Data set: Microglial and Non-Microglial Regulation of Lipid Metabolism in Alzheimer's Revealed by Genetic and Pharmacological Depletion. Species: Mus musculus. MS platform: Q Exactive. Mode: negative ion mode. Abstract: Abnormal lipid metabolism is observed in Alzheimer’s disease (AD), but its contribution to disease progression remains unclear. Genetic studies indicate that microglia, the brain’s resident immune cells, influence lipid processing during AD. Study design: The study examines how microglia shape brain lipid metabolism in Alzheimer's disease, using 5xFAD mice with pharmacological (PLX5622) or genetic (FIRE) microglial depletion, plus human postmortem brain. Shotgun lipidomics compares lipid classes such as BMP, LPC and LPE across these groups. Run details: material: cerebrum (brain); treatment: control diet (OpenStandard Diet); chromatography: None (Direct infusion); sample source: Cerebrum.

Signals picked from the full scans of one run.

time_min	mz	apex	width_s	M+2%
2.52	597.544	3.2e4	5	-
2.52	855.498	3.0e4	18	-
2.52	676.947	2.6e4	21	-
2.52	758.969	2.4e4	4	-
2.52	834.946	2.2e4	14	-
2.52	876.585	2.2e4	7	-
2.52	880.506	1.9e4	10	-
2.52	685.515	1.7e4	5	-
2.53	765.524	3.3e4	7	-
2.53	557.308	3.0e4	10	-
2.53	907.530	2.8e4	10	-
2.53	607.360	2.7e4	31	-
2.53	638.294	2.7e4	12	-
2.53	772.395	2.6e4	24	-
2.53	659.944	2.5e4	9	-
2.53	830.589	2.4e4	28	-
2.53	722.468	2.4e4	9	-
2.53	886.938	2.4e4	8	-
2.53	724.430	2.3e4	5	-
2.53	593.549	2.3e4	7	-
2.53	609.507	2.2e4	5	-
2.53	651.405	2.0e4	14	-
2.53	739.169	1.9e4	5	-
2.53	733.413	1.9e4	9	-
2.53	796.444	1.8e4	6	-
2.53	626.542	1.7e4	5	-
2.53	710.636	1.7e4	5	-
2.53	558.458	1.5e4	5	-
2.54	807.548	2.7e4	23	-
2.56	637.539	1.4e4	7	-
2.57	835.585	2.9e4	5	-
2.57	563.333	2.6e4	25	-
2.57	593.285	2.4e4	28	-
2.57	583.529	2.3e4	3	-
2.57	843.592	2.1e4	3	-
2.57	812.443	2.0e4	9	-
2.57	725.936	1.8e4	6	-
2.57	690.586	1.5e4	4	-
2.57	586.431	1.4e4	5	-
2.58	712.985	2.2e4	7	-
2.58	871.531	1.8e4	5	-
2.58	812.578	1.7e4	6	-
2.58	703.192	1.5e4	4	-
2.58	826.549	1.2e4	3	-
2.59	575.465	2.0e4	5	-
2.59	700.498	1.7e4	8	-
2.59	774.526	1.4e4	4	-
2.60	711.475	2.8e4	5	-
2.60	862.553	2.2e4	12	-
2.60	644.957	2.1e4	7	-
2.60	744.951	1.9e4	13	-
2.60	993.925	1.7e4	5	-
2.60	736.948	1.3e4	5	-
2.61	746.970	1.8e4	6	-
2.61	733.413	1.6e4	5	-
2.61	555.460	1.4e4	3	-
2.61	640.558	1.3e4	3	-
2.62	958.919	2.2e4	6	-
2.62	761.949	1.6e4	11	-
2.62	563.118	1.4e4	5	-
2.62	894.941	1.9e4	3	-
2.64	936.838	2.3e4	29	-
2.64	711.978	1.7e4	3	-
2.65	714.497	2.0e4	6	-
2.67	787.394	3.3e4	5	-
2.67	863.608	3.3e4	15	-
2.67	723.648	3.3e4	16	-
2.67	718.464	3.2e4	4	-
2.67	789.475	3.2e4	18	-
2.67	758.531	3.0e4	6	-
2.67	595.492	2.9e4	5	-
2.67	776.556	2.9e4	9	-
2.67	765.524	2.9e4	5	-
2.67	880.508	2.8e4	12	-
2.67	876.620	2.6e4	10	-
2.67	703.192	2.6e4	7	-
2.67	801.402	2.6e4	15	-
2.67	751.679	2.6e4	16	-
2.67	645.476	2.5e4	3	-
2.67	721.705	2.4e4	17	-
2.67	597.571	2.4e4	16	-
2.67	710.636	2.4e4	5	-
2.67	563.502	2.3e4	4	-
2.67	913.578	2.3e4	4	-
2.67	722.970	2.3e4	9	-
2.67	577.372	2.3e4	5	-
2.67	575.466	2.2e4	6	-
2.67	785.551	2.2e4	9	-
2.67	781.531	2.2e4	10	-
2.67	577.445	2.1e4	8	-
2.67	696.620	2.1e4	6	-
2.67	874.605	2.1e4	8	-
2.67	583.492	2.1e4	15	-
2.67	862.554	2.1e4	4	-
2.67	860.542	1.9e4	5	-
2.67	702.541	1.9e4	7	-
2.67	647.463	1.9e4	7	-
2.67	796.512	1.8e4	6	-
2.67	581.476	1.8e4	4	-
2.67	829.550	1.8e4	4	-
